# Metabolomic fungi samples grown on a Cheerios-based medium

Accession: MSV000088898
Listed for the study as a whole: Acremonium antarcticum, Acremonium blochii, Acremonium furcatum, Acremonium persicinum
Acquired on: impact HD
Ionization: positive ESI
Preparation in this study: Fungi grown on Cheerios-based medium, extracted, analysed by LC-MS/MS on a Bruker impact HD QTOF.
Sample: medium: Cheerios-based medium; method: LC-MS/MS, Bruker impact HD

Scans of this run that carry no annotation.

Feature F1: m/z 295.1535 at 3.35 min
169.065, 39
197.061, 37
198.067, 23
201.092, 37
211.075, 31
214.063, 21
229.087, 63
239.072, 43
257.082, 100
258.086, 20

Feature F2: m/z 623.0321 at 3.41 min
351.962, 8
393.971, 15
413.978, 14
415.974, 9
455.985, 11
475.995, 16
477.991, 31
540.006, 75
558.012, 21
623.032, 100

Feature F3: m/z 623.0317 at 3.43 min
331.953, 10
393.969, 21
413.979, 12
455.986, 14
475.994, 20
477.988, 28
540.006, 93
541.006, 8
558.017, 27
623.033, 100

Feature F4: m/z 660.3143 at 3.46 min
123.043, 6
211.097, 5
223.095, 6
254.082, 4
255.127, 6
318.096, 26
319.105, 5
325.164, 5
372.182, 9
660.320, 100

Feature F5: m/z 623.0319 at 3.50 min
355.077, 11
393.970, 16
413.977, 11
455.990, 18
475.995, 16
477.986, 24
540.008, 74
541.011, 12
558.016, 29
623.033, 100

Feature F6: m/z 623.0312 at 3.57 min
393.972, 20
413.977, 14
415.975, 13
455.988, 12
475.991, 18
477.990, 28
540.005, 85
541.006, 13
558.016, 28
623.033, 100

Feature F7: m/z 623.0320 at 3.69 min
393.970, 16
413.976, 12
415.971, 9
455.985, 12
475.996, 14
477.990, 25
540.005, 74
541.008, 8
558.017, 27
623.033, 100

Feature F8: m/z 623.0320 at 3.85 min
351.959, 10
393.970, 18
413.978, 13
415.971, 10
455.990, 17
476.000, 13
477.992, 31
540.008, 84
558.015, 31
623.033, 100

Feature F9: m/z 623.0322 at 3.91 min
393.970, 18
413.979, 15
415.975, 12
455.986, 21
475.997, 22
477.991, 35
540.006, 100
541.007, 10
558.018, 27
623.030, 97

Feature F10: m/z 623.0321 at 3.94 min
393.972, 24
413.977, 13
415.977, 15
455.986, 15
475.992, 22
477.987, 28
540.007, 85
541.006, 12
558.015, 27
623.032, 100

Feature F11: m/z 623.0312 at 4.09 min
331.957, 10
393.971, 12
413.977, 12
415.973, 11
455.989, 12
475.995, 16
477.990, 22
540.006, 79
558.017, 25
623.033, 100

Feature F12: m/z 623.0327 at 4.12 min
331.955, 9
393.971, 22
415.975, 10
455.989, 21
475.994, 16
477.989, 34
540.007, 98
541.004, 10
558.017, 31
623.032, 100

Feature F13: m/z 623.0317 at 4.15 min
331.956, 11
413.977, 12
415.973, 13
455.988, 19
475.995, 16
477.989, 39
540.006, 94
541.013, 10
558.015, 26
623.032, 100

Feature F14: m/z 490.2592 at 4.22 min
106.030, 6
122.059, 9
148.040, 35
202.051, 17
339.194, 11
357.099, 6
369.204, 22
393.079, 6
408.103, 11
490.260, 100

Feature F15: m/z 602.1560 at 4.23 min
393.079, 10
408.099, 100
409.102, 13
411.105, 9

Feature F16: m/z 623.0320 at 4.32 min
351.963, 8
393.971, 17
413.980, 9
415.975, 9
455.986, 14
475.993, 17
477.988, 29
540.005, 78
558.014, 23
623.032, 100

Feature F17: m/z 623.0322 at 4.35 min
393.972, 29
413.978, 16
415.974, 12
455.988, 11
475.994, 24
477.989, 37
540.006, 89
541.011, 12
558.015, 34
623.031, 100

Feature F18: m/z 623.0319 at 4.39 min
331.956, 10
393.973, 15
415.974, 10
455.986, 11
475.993, 18
477.989, 29
540.006, 80
541.006, 11
558.017, 26
623.031, 100

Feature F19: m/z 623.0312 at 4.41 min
331.955, 8
393.972, 15
398.244, 18
413.977, 11
455.984, 15
475.994, 17
477.989, 32
540.005, 81
558.017, 31
623.031, 100

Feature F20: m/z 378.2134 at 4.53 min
179.034, 17
180.037, 13
181.043, 9
197.044, 9
198.048, 11
223.061, 100
224.065, 67
225.065, 10
233.047, 19
234.050, 20

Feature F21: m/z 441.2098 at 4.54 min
97.070, 5
119.087, 11
123.043, 7
123.080, 7
135.080, 7
153.054, 23
177.089, 6
237.111, 5
438.196, 100
439.201, 29

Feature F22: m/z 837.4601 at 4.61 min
123.042, 2
195.099, 1
209.081, 2
211.093, 2
283.114, 1
295.153, 1
465.253, 1
817.212, 2
835.431, 1
837.461, 100

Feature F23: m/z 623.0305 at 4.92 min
331.957, 7
393.966, 17
415.971, 11
455.991, 15
457.983, 8
475.995, 21
477.988, 33
540.006, 85
558.018, 32
623.033, 100

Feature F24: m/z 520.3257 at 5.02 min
133.087, 5
144.079, 5
184.074, 100
297.076, 5
339.291, 5
520.324, 100

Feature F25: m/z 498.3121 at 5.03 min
123.043, 5
133.086, 5
184.076, 8
193.085, 5
195.099, 5
237.111, 4
251.122, 5
295.152, 5
315.100, 5
498.311, 100

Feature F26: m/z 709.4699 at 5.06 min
123.043, 5
123.079, 2
155.070, 2
223.095, 3
237.111, 3
267.122, 2
281.103, 5
351.182, 2
367.138, 4
709.471, 100

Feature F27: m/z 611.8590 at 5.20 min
105.072, 88
123.040, 91
137.059, 71
181.085, 100
209.078, 54
237.111, 47
253.139, 54
255.123, 55
311.149, 52
365.137, 54

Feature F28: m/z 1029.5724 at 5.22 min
105.073, 2
123.042, 3
137.059, 2
197.082, 2
253.104, 2
421.167, 1
440.414, 2
941.515, 2
942.530, 1
1029.573, 100

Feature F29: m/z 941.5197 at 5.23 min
105.070, 1
137.055, 1
197.079, 1
225.130, 1
237.110, 1
263.140, 1
346.182, 1
445.244, 2
853.475, 1
941.519, 100

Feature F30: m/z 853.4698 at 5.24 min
105.071, 1
123.042, 1
133.087, 1
137.059, 1
197.079, 1
225.126, 1
255.118, 1
853.469, 100

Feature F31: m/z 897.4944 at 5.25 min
105.071, 2
123.040, 1
123.080, 1
139.073, 1
177.088, 1
193.084, 1
209.122, 1
237.110, 2
239.128, 1
897.495, 100

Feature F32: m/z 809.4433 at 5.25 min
123.042, 1
133.084, 1
197.079, 1
209.079, 1
223.096, 1
253.106, 1
311.152, 1
809.443, 100

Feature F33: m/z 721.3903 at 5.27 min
97.066, 1
123.043, 3
137.057, 1
149.095, 1
193.083, 2
209.081, 2
223.095, 1
267.123, 1
397.186, 1
721.392, 100

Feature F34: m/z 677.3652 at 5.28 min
97.064, 2
123.042, 4
181.084, 2
186.090, 2
193.122, 2
197.079, 4
209.082, 2
277.138, 2
351.177, 2
677.367, 100

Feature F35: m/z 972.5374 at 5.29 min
199.107, 22
334.177, 100
335.181, 33
346.176, 47
360.194, 68
397.246, 24
445.245, 83
516.281, 25
542.296, 39
624.371, 35

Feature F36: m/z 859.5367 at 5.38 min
123.042, 4
130.066, 8
193.160, 4
211.095, 3
311.148, 4
421.214, 7
531.236, 14
532.236, 5
856.470, 4
859.539, 100

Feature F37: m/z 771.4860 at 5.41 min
123.042, 9
137.057, 6
139.074, 4
195.100, 5
209.080, 4
211.097, 5
223.092, 4
237.112, 5
255.121, 9
771.484, 100

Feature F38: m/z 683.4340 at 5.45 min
123.042, 21
137.059, 11
181.084, 20
193.086, 11
195.101, 10
197.079, 12
209.082, 13
237.116, 11
353.162, 12
683.436, 100

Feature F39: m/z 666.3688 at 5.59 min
105.071, 8
123.043, 4
137.059, 4
195.102, 3
383.191, 4
393.314, 3
663.333, 6
663.467, 20
664.470, 9
666.367, 100

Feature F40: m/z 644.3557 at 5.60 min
105.071, 18
197.080, 4
237.114, 3
253.106, 2
267.122, 3
295.152, 2
311.150, 2
329.156, 4
341.161, 3
644.355, 100

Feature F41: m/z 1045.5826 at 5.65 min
121.062, 1
123.044, 2
137.056, 2
181.083, 2
195.098, 1
209.082, 1
237.107, 1
309.168, 1
369.189, 1
1045.585, 100

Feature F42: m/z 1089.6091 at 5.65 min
97.065, 1
123.043, 2
237.112, 1
251.128, 1
269.136, 1
319.132, 1
327.145, 1
329.192, 2
1085.653, 1
1089.609, 100

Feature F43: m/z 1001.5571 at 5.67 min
123.045, 1
197.080, 1
251.128, 1
255.122, 1
311.149, 2
325.136, 1
413.180, 1
426.205, 1
597.319, 1
1001.558, 100

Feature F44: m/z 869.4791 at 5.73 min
113.061, 5
137.059, 8
195.100, 5
197.080, 7
209.077, 7
237.110, 5
253.104, 7
295.151, 6
311.146, 6
869.478, 100

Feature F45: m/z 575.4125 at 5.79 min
123.042, 13
137.060, 8
181.088, 10
195.101, 12
309.171, 7
313.168, 8
329.158, 11
573.369, 7
573.410, 8
575.413, 100

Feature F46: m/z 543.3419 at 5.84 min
123.042, 7
181.086, 9
209.078, 13
223.097, 6
267.124, 6
407.241, 79
408.246, 18
409.250, 6
487.277, 7
543.342, 100

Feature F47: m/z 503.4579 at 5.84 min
110.060, 8
123.042, 9
123.118, 50
364.321, 40
365.321, 9
430.370, 100
431.373, 37
432.384, 25
501.351, 9
503.459, 81

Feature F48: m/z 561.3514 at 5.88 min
123.042, 18
137.059, 13
181.079, 9
195.101, 12
197.080, 9
255.122, 16
329.161, 13
505.293, 9
559.328, 9
561.352, 100

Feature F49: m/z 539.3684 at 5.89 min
123.042, 9
181.085, 14
209.082, 10
223.095, 11
293.139, 9
293.187, 9
317.151, 10
321.183, 33
395.255, 9
407.240, 100

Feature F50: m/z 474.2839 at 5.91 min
123.045, 12
123.083, 7
137.059, 7
181.086, 8
185.080, 7
191.108, 9
197.078, 6
251.131, 5
418.223, 11
474.283, 100

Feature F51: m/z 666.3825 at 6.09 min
123.043, 10
151.074, 9
209.080, 9
266.149, 10
280.167, 7
295.152, 27
309.170, 14
407.241, 100
408.244, 27
423.236, 9

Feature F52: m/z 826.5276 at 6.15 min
137.058, 4
209.081, 4
237.110, 5
253.108, 5
255.124, 4
295.156, 4
443.227, 4
504.333, 7
505.327, 4
826.527, 100

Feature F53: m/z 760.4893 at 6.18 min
89.061, 1
123.044, 1
133.087, 2
137.059, 1
177.114, 1
385.183, 1
757.459, 1
758.012, 1
758.514, 1
760.488, 100

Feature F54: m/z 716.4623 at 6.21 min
89.061, 1
123.042, 1
133.087, 1
144.079, 1
177.114, 1
195.101, 1
716.462, 100

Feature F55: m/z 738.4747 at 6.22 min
137.057, 2
237.109, 2
395.205, 2
694.448, 8
694.952, 5
695.453, 3
735.401, 1
735.522, 5
736.525, 3
738.475, 100

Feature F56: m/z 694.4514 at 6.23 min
89.061, 1
133.088, 1
144.078, 1
166.091, 1
177.114, 1
334.169, 1
691.445, 1
691.489, 1
692.487, 1
694.449, 100

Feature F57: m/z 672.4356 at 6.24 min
89.062, 1
123.042, 1
144.078, 1
166.094, 1
329.159, 1
360.215, 5
361.215, 1
407.242, 5
408.246, 1
672.435, 100

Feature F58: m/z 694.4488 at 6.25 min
123.042, 5
237.111, 3
334.168, 6
650.427, 7
650.920, 6
691.442, 7
691.495, 20
692.444, 3
692.501, 9
694.449, 100

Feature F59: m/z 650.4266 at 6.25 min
89.060, 1
133.087, 1
317.187, 2
343.168, 1
345.182, 3
389.170, 2
401.246, 2
647.467, 2
648.479, 1
650.423, 100

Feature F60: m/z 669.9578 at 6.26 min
123.043, 12
137.059, 7
181.085, 7
360.216, 97
361.217, 24
407.242, 100
408.244, 22
615.358, 9
628.410, 11
628.913, 9
